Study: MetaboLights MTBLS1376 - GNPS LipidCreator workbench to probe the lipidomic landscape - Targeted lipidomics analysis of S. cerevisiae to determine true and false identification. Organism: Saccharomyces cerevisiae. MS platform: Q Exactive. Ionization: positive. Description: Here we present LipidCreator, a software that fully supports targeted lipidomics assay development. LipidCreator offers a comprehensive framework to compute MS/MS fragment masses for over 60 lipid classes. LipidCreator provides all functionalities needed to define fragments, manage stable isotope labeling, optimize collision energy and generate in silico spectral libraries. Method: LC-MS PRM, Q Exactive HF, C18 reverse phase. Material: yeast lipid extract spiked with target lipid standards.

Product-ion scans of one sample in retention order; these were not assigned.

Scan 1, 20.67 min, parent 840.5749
528.778 224
546.788 999
626.754 88
644.765 203
712.785 76

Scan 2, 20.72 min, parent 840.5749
528.777 219
546.788 999
608.741 59
626.755 117
644.765 253
712.760 69

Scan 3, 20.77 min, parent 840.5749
528.777 241
546.788 999
626.755 95
644.764 211
712.937 46

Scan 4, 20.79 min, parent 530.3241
73.029 56
133.086 109
165.091 48
185.144 47
211.908 51
211.941 75
211.950 536
211.962 999
257.211 78
291.231 111
359.206 388
482.863 52
485.347 255
495.441 321

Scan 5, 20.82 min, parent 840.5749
142.948 42
528.777 209
546.788 999
626.754 100
644.764 212

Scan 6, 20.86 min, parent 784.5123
184.074 68
211.903 123
211.926 387
211.948 999
211.960 919
273.971 61
419.897 75
445.506 71
498.415 59
511.591 64
544.147 60
619.292 69
651.208 67
666.813 62

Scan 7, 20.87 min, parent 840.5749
142.948 156
528.777 249
546.788 999
608.741 63
626.754 114
644.766 243
712.569 43
720.647 84

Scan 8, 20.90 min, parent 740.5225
77.895 46
108.094 45
156.802 48
211.915 83
211.926 110
211.929 201
211.950 999
211.962 630
240.111 45
383.971 49
441.208 56
475.888 52

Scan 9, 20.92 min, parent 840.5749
142.948 87
528.778 190
546.788 999
626.754 151
644.765 276
712.598 41

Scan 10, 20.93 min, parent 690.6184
65.085 814
70.886 888
214.251 920
264.751 830
287.701 748
288.837 999
447.052 838

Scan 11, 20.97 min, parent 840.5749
528.778 242
546.788 999
626.752 77
644.764 236
711.601 78

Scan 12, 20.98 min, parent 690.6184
78.055 54
80.928 62
82.988 59
95.963 59
191.975 70
211.906 70
211.947 999
211.960 895
408.328 69
506.661 70
527.087 61
534.718 63

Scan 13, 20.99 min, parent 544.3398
73.947 42
73.991 40
211.766 244
211.779 999
238.972 50
309.966 46
320.396 41
521.308 47

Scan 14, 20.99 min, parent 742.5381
510.767 77
528.778 702
546.788 999
577.518 299
608.745 74

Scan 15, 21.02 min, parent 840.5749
211.909 68
211.934 87
211.942 63
211.954 400
211.966 88
528.778 234
546.788 999
626.754 99
644.765 286

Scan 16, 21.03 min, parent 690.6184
55.947 676
164.982 939
257.305 684
280.708 772
317.983 645
359.962 744
406.244 735
419.814 714
507.964 756
521.436 999
543.657 834
666.808 783

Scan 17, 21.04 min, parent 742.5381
510.768 41
528.778 656
546.788 999
577.519 301

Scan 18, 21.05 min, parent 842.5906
76.886 50
87.011 48
110.127 47
162.199 41
162.208 56
184.073 360
211.909 253
211.934 315
211.952 999
211.964 456
237.292 44
304.886 45
422.477 45
548.795 78

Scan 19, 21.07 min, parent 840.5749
528.777 205
546.788 999
626.755 89
644.765 237
712.763 49

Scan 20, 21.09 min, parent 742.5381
510.767 70
528.778 611
546.788 999
577.520 185

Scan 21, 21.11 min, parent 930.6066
129.008 46
150.024 44
161.884 52
211.915 289
211.936 211
211.944 455
211.955 999
211.967 128
303.225 48
379.236 51
593.272 52
789.227 55
816.156 51

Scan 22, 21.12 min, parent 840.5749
439.341 109
521.456 78
528.777 230
546.788 999
608.744 43
626.754 92
644.764 250
712.820 42

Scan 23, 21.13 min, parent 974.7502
197.062 46
211.929 79
211.942 129
211.953 999
389.932 42
845.555 42

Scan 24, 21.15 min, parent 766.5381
211.919 122
211.922 225
211.947 999
211.960 915
218.021 59
228.114 63
254.127 57
277.031 53
351.963 54
386.910 58
711.663 58

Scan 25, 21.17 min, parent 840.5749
109.101 41
173.117 45
411.310 96
439.341 172
463.342 76
465.357 125
481.351 98
521.457 163
528.777 233
546.788 999
626.754 115
644.765 245
692.581 42

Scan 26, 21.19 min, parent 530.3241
73.029 97
133.086 110
165.091 66
177.112 86
211.907 76
211.919 94
211.950 999
211.963 853
335.258 80
359.206 405
446.758 57
485.349 80
495.440 336
516.288 62

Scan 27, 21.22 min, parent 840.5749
411.309 64
439.341 97
521.456 104
528.777 291
546.788 999
626.753 101
644.766 234
711.760 42

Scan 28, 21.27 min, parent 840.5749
528.778 233
546.788 999
626.753 101
644.765 242

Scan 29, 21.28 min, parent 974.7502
164.930 276
244.897 113
262.907 999
712.629 44
734.663 357

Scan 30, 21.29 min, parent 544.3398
52.944 51
87.059 56
211.769 647
211.782 999
238.047 56
245.984 52
385.134 56

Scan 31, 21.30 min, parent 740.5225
93.937 62
116.047 67
116.965 68
130.925 62
135.108 73
211.885 64
211.900 315
211.919 796
211.938 452
211.951 999
211.961 546
211.975 93
211.993 61
346.412 63

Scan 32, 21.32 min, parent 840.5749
83.086 52
411.311 81
439.341 244
465.358 159
481.353 153
493.387 51
493.426 66
521.456 322
528.778 171
546.788 999
626.754 76
644.763 244
712.170 74
712.228 43

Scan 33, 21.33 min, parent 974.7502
164.930 244
244.896 149
262.907 999
734.663 358

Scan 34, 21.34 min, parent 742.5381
211.906 227
211.922 591
211.934 170
211.946 202
211.953 205
211.963 180
211.972 51
528.777 598
546.788 999

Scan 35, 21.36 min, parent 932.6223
77.991 64
211.908 846
211.923 999
211.933 396
211.944 391
211.953 383
211.961 297
211.970 122
211.980 66
218.085 64
233.823 64
239.945 70
556.806 74
734.667 73

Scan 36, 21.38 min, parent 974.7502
164.930 256
244.896 147
262.907 999
734.662 340

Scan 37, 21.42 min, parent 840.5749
211.903 168
211.918 889
211.929 158
211.939 157
211.948 209
211.957 185
411.310 175
439.341 236
465.357 167
481.352 151
521.456 477
528.778 174
546.788 999
644.764 234

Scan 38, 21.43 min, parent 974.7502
164.930 300
244.896 157
262.907 999
495.439 81
712.702 43
734.662 312

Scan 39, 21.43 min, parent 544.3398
129.841 41
211.914 999
211.928 326
211.937 254
211.947 206
211.955 251
211.964 172
211.972 78
417.492 43

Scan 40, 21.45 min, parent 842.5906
184.073 99
211.905 216
211.919 999
211.931 161
211.941 213
211.950 256
211.959 202
211.967 143
223.063 84
299.061 85
355.071 329
356.070 63
359.028 97
371.101 79

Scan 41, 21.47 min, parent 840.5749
521.456 140
528.778 227
546.788 999
626.754 137
644.766 261
712.806 94

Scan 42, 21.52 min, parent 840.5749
528.777 232
546.788 999
626.753 149
644.765 235
712.738 86

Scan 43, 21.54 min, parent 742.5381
379.336 64
466.398 83
487.375 135
488.378 307
510.768 102
528.778 652
546.788 999
570.458 74
608.745 60
712.886 73

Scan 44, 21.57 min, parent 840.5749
528.779 209
546.788 999
626.754 96
644.767 229
712.969 77

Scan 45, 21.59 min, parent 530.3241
62.925 56
89.060 60
165.091 58
211.903 60
211.923 393
211.950 773
211.962 999
257.211 76
291.232 125
313.274 59
335.259 63
359.206 609
485.347 233
495.441 350

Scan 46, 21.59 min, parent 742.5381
487.376 41
488.379 121
510.768 69
528.778 640
546.789 999
626.754 70
712.814 68

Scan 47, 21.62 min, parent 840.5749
528.777 165
546.788 999
626.754 107
644.764 243
712.017 59

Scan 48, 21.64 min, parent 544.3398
125.900 40
211.767 275
211.779 999
215.246 43
499.132 44
541.178 47

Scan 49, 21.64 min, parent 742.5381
528.778 604
546.789 999
608.743 42
712.890 65

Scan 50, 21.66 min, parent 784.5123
162.922 48
211.928 175
211.952 999
211.964 421
229.122 46
527.369 54
528.371 58
588.828 59
601.265 46
603.064 45

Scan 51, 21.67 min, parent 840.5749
528.778 193
546.789 999
626.755 82
644.765 222
712.622 82

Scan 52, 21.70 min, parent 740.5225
57.961 40
144.898 40
211.923 74
211.930 70
211.956 999
211.966 255
215.274 44
324.210 45
417.298 45
553.626 50
601.072 43
649.221 49

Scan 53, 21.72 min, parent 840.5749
528.779 188
546.788 999
626.755 118
644.766 220

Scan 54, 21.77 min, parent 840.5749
528.778 249
546.788 999
549.488 45
626.753 145
644.764 241
712.404 41

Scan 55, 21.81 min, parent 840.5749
211.948 290
211.960 386
528.778 231
546.788 999
549.488 49
626.755 125
644.766 267

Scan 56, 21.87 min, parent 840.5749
528.779 233
546.788 999
626.752 48
644.765 190
712.755 63

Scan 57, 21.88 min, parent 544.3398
125.929 44
211.768 323
211.780 999
228.214 46
283.066 48
345.119 49
380.217 45
411.430 46

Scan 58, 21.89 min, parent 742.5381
510.767 74
528.778 627
546.788 999
712.924 78

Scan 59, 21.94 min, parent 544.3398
73.955 47
108.125 49
135.818 52
151.916 45
205.019 44
211.769 503
211.782 999
256.984 53
465.715 56
534.640 58

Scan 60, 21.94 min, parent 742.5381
510.768 45
528.778 665
546.789 999
712.886 87
724.708 125

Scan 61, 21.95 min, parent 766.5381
86.002 60
211.903 252
211.921 999
211.937 328
211.949 710
211.960 630
211.971 258
211.985 70
249.190 62
337.378 57
363.208 66
495.965 60
596.858 63
698.553 71

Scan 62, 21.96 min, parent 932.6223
73.914 59
150.912 56
230.223 58
244.798 60
280.078 85
392.861 71
573.487 874
573.908 62
575.503 999
601.518 961
713.316 262
855.739 95

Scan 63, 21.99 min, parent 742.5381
510.769 50
528.778 690
546.789 999
626.754 48
712.830 58
724.708 222

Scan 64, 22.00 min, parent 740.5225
440.382 129
441.384 119
465.394 244
466.397 753
467.402 948
468.413 999
469.416 962
494.428 359
495.431 362
522.460 164
523.463 205
550.491 459
551.494 716
722.702 345

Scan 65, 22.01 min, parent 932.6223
80.903 48
164.930 217
205.800 43
572.332 41
573.437 52
573.487 917
575.502 999
601.518 812
621.127 42
633.517 41
712.589 109
712.657 63
791.693 49
855.739 176

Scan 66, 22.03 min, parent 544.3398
52.944 40
211.774 999
211.786 128
499.691 47

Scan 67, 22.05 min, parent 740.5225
155.143 67
440.381 90
441.384 68
465.394 290
466.397 858
467.402 999
468.413 979
469.416 960
494.428 130
495.432 155
523.463 60
549.488 97
550.491 445
551.494 799

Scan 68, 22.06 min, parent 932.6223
96.109 65
164.930 558
184.880 57
226.220 57
267.016 62
300.140 69
494.567 55
529.644 65
573.488 958
575.503 847
601.518 999
713.087 140
796.651 127
855.743 221

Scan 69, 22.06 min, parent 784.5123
109.101 56
124.862 43
211.897 48
211.906 254
211.920 999
211.930 209
211.947 136
211.955 85
211.964 115
349.368 43
387.474 44
701.264 44
715.954 43
768.163 46

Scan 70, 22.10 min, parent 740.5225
155.143 45
211.918 98
440.381 82
441.385 67
465.394 264
466.397 877
467.402 999
468.413 921
469.416 928
494.428 105
495.432 145
549.487 82
550.491 409
551.494 730

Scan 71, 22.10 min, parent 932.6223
164.930 301
186.804 61
537.471 64
543.480 57
573.488 999
575.503 857
577.520 68
599.503 92
601.518 974
668.595 57
713.004 121
837.726 67
849.571 60
855.741 82

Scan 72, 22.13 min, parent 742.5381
211.911 999
211.926 761
211.935 246
211.943 255
467.400 326
468.407 618
469.413 496
470.418 534
471.420 325
528.777 240
546.787 492
551.492 218
552.497 292
553.500 295

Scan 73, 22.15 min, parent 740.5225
155.143 58
440.382 73
441.385 69
465.394 286
466.397 869
467.401 999
468.413 839
469.416 798
494.428 85
495.431 98
549.487 95
550.491 373
551.494 662
553.510 41

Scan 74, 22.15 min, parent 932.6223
211.905 136
211.918 999
211.939 141
211.948 100
211.956 118
211.964 98
311.673 45
487.595 42
573.489 589
575.502 440
577.519 48
601.518 493
855.745 127

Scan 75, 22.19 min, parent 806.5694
193.122 175
211.913 177
211.928 88
211.937 57
211.947 46
211.955 50
249.149 44
505.388 988
533.420 999
579.534 628

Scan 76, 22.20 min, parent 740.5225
439.376 50
441.386 53
465.394 291
466.397 943
467.401 999
468.413 671
469.416 730
494.428 67
495.432 83
549.488 80
550.491 327
551.494 563
552.505 45
553.511 83

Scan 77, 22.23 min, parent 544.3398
137.046 41
176.789 41
211.920 999
211.933 138
211.943 206
211.952 257
211.961 216
211.970 133
263.715 42
320.929 42
424.141 44

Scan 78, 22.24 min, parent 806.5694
193.122 180
505.388 999
533.420 980
534.459 54
535.463 83
579.534 601

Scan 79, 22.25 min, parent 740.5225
441.384 43
465.394 324
465.428 41
466.398 750
467.401 999
468.412 691
469.416 683
494.427 66
495.431 46
550.491 309
551.495 493
552.504 47
553.509 75
712.971 144

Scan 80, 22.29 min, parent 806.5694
193.123 122
505.388 480
533.419 430
533.457 204
534.460 944
535.463 999
547.470 104
548.476 336
549.479 419
579.534 329
712.508 49

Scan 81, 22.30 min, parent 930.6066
68.974 56
132.824 66
142.948 109
211.913 999
211.928 430
211.938 337
211.948 373
211.957 319
211.966 214
257.982 43
309.006 49
522.948 54
700.686 52
899.539 57

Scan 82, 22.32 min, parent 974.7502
211.888 65
211.910 999
211.924 487
211.935 376
211.945 336
211.954 320
211.962 248
211.971 68
240.005 53
341.910 54
394.722 67
411.244 54
775.597 60

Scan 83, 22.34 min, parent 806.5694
505.389 188
533.424 176
533.457 206
534.460 920
535.463 999
547.472 41
548.476 385
549.479 420
579.534 44
712.957 60

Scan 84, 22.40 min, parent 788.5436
58.980 46
74.958 48
93.856 45
184.074 395
211.905 283
211.920 999
211.933 257
211.944 331
211.953 403
211.962 293
211.972 102
211.983 50
248.772 48
351.804 46

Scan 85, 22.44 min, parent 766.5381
465.394 43
467.409 358
493.425 999
495.440 924
521.456 377
549.488 545
577.519 163

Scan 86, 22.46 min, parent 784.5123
65.913 63
119.083 60
211.910 927
211.924 999
211.935 369
211.945 377
211.954 427
211.963 275
211.971 120
219.196 73
283.001 67
293.366 62
551.799 77

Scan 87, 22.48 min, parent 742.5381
467.409 329
468.413 999
469.416 945
496.444 100
497.447 125
524.475 42
525.478 75
551.503 52
552.506 208
553.510 366

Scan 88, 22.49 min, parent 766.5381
465.394 193
467.409 558
493.425 999
495.440 748
521.456 149
549.488 339
577.519 381

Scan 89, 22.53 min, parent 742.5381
467.409 352
468.413 999
469.416 975
496.444 77
497.447 82
525.479 46
551.503 52
552.507 223
553.510 390

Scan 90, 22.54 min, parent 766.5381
465.394 251
467.409 626
493.425 999
495.441 744
521.456 119
549.488 308
577.519 460

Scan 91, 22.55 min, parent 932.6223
129.034 52
159.802 54
211.910 999
211.924 561
211.933 245
211.941 115
211.949 95
211.957 105
211.965 77
571.896 58
668.335 57
